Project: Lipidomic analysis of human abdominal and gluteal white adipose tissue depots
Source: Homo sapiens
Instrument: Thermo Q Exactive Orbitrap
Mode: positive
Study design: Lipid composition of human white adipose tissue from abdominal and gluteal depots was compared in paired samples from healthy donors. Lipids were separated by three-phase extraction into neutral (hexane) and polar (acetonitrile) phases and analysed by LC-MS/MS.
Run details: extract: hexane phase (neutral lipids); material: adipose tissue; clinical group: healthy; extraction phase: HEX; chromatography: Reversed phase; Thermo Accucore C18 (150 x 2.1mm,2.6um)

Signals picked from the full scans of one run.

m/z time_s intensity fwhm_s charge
726.4587 1979 5.5e4 38 -
510.7553 1979 5.4e4 11 -
682.4323 1979 5.4e4 49 -
708.8484 1979 5.4e4 33 -
270.9717 1979 5.3e4 19 -
538.8789 1979 5.2e4 11 -
608.0537 1979 4.4e4 27 -
612.8230 1979 4.4e4 11 -
476.8487 1982 7.9e4 25 -
470.8921 1982 7.8e4 28 -
578.8702 1982 6.5e4 36 -
690.8348 1982 5.7e4 22 -
544.8360 1982 5.6e4 14 -
870.2944 1982 5.3e4 14 -
870.5450 1982 5.2e4 11 -
735.2637 1982 5.2e4 49 -
622.7292 1982 4.3e4 27 3
743.8686 1982 4.1e4 49 -
368.8231 1985 2.1e5 30 -
346.8412 1985 1.1e5 38 -
601.2176 1985 7.5e4 36 -
637.9061 1985 5.7e4 46 -
330.8635 1985 5.5e4 19 -
659.7516 1985 5.3e4 41 -
566.7694 1985 5.2e4 25 -
645.2435 1985 5.2e4 52 -
378.8408 1985 5.0e4 22 -
540.7349 1985 4.6e4 11 -
482.8057 1985 4.5e4 17 -
656.5123 1985 3.7e4 27 -
402.9035 1988 1.1e5 49 -
420.7844 1988 8.3e4 30 -
615.7259 1988 7.7e4 57 -
398.8027 1988 7.0e4 36 -
645.0764 1988 7.0e4 63 -
498.7822 1988 6.6e4 46 -
652.5820 1988 6.1e4 81 -
717.6532 1988 6.1e4 49 -
593.3788 1988 6.0e4 46 -
752.6754 1988 5.6e4 63 -
628.8004 1988 4.9e4 17 -
752.8746 1988 4.7e4 30 -
400.9299 1988 4.2e4 22 -
430.7939 1990 1.2e5 60 -
622.8962 1990 1.0e5 52 3
408.8610 1990 6.4e4 30 -
538.8172 1990 6.0e4 60 -
726.2578 1990 5.4e4 44 -
615.8931 1990 4.9e4 63 -
414.8174 1990 4.8e4 14 -
696.4401 1990 3.9e4 19 -
546.4024 1990 3.7e4 25 -
630.0666 1993 5.1e4 28 -
381.8992 1993 4.3e4 30 -
385.8133 1993 4.0e4 16 -
334.9156 1996 1.2e5 81 -
313.9112 1996 4.8e4 41 -
659.5849 1996 4.6e4 57 -
532.8622 1996 4.6e4 46 -
279.0330 1996 3.9e4 30 -
614.4652 1996 3.5e4 24 -
297.8982 1998 1.2e5 81 -
630.2337 1998 7.5e4 60 -
338.9115 1998 5.4e4 57 -
637.4052 1998 4.5e4 60 -
358.2594 1998 4.1e4 89 -
280.9939 1998 3.9e4 30 -
606.8065 1998 3.7e4 16 -
599.3815 1998 3.6e4 59 -
503.4152 1998 3.3e4 73 -
417.8477 1998 3.3e4 16 -
475.3837 1998 3.2e4 22 -
464.8743 2001 7.3e4 78 -
300.0248 2001 7.1e4 54 -
326.9859 2001 5.3e4 62 -
284.9387 2001 4.1e4 49 -
376.8720 2001 3.8e4 35 -
403.8328 2004 5.9e4 73 -
307.9547 2004 5.4e4 62 -
517.3949 2004 3.3e4 30 -
644.9093 2007 6.0e4 73 -
266.9280 2007 4.3e4 33 -
845.7446 2007 3.9e4 57 -
347.8993 2007 3.7e4 24 -
315.9087 2007 3.6e4 24 -
292.9428 2009 5.5e4 46 -
664.4583 2009 3.4e4 11 -
360.2387 2009 3.3e4 59 -
652.2472 2012 5.2e4 44 -
456.9442 2012 4.5e4 41 -
279.1962 2012 3.6e4 46 -
356.2785 2012 3.5e4 30 -
348.9331 2015 5.2e4 81 -
486.8084 2015 4.4e4 65 -
313.2016 2015 3.7e4 49 -
460.2710 2015 3.4e4 27 -
325.9175 2017 3.9e4 16 -
546.8659 2017 3.8e4 38 -
542.4077 2017 3.1e4 16 -
348.9200 2020 5.0e4 81 -
459.8477 2023 4.0e4 35 -
460.3283 2023 3.6e4 19 -
614.5674 2023 3.5e4 75 -
285.1702 2023 3.5e4 32 -
430.8745 2026 4.6e4 86 -
527.8696 2026 4.4e4 32 -
282.2515 2026 3.5e4 22 -
810.7559 2026 3.3e4 19 -
622.7838 2028 4.9e4 84 -
608.5269 2028 3.6e4 75 -
339.2538 2031 3.5e4 48 -
440.3186 2031 3.3e4 19 -
542.8230 2034 4.7e4 51 -
678.7977 2034 4.1e4 59 -
413.2672 2034 3.8e4 24 -
445.9608 2034 3.7e4 51 -
433.8980 2034 3.6e4 22 -
684.7537 2034 3.5e4 43 -
263.2013 2034 3.4e4 16 -
470.8217 2034 3.2e4 21 -
920.8271 2036 3.8e4 97 -
656.5119 2036 3.6e4 72 -
302.1969 2036 3.6e4 13 -
274.9756 2039 5.1e4 89 -
342.3739 2039 3.2e4 32 -
295.2123 2042 4.2e4 62 -
600.4497 2042 4.0e4 49 -
337.2364 2042 3.7e4 70 -
462.3452 2042 3.2e4 30 -
549.3815 2044 4.1e4 43 -
371.3163 2047 3.5e4 32 -
794.6536 2047 3.5e4 37 -
359.9533 2047 3.5e4 21 -
571.8467 2047 3.1e4 13 -
460.3280 2052 3.5e4 29 -
329.2805 2052 3.2e4 40 -
622.8962 2055 4.6e4 29 -
633.8174 2055 3.2e4 13 -
696.4398 2055 3.1e4 21 -
310.2233 2058 3.5e4 29 -
300.2622 2058 3.3e4 43 -
295.1911 2060 3.9e4 70 -
736.6465 2060 3.4e4 29 -
272.8768 2060 3.1e4 53 -
837.7378 2063 3.4e4 16 -
284.2227 2063 3.3e4 21 -
542.4077 2068 3.4e4 24 -
279.0940 2068 3.4e4 35 -
279.1962 2074 3.5e4 19 -
261.0929 2082 3.8e4 75 -
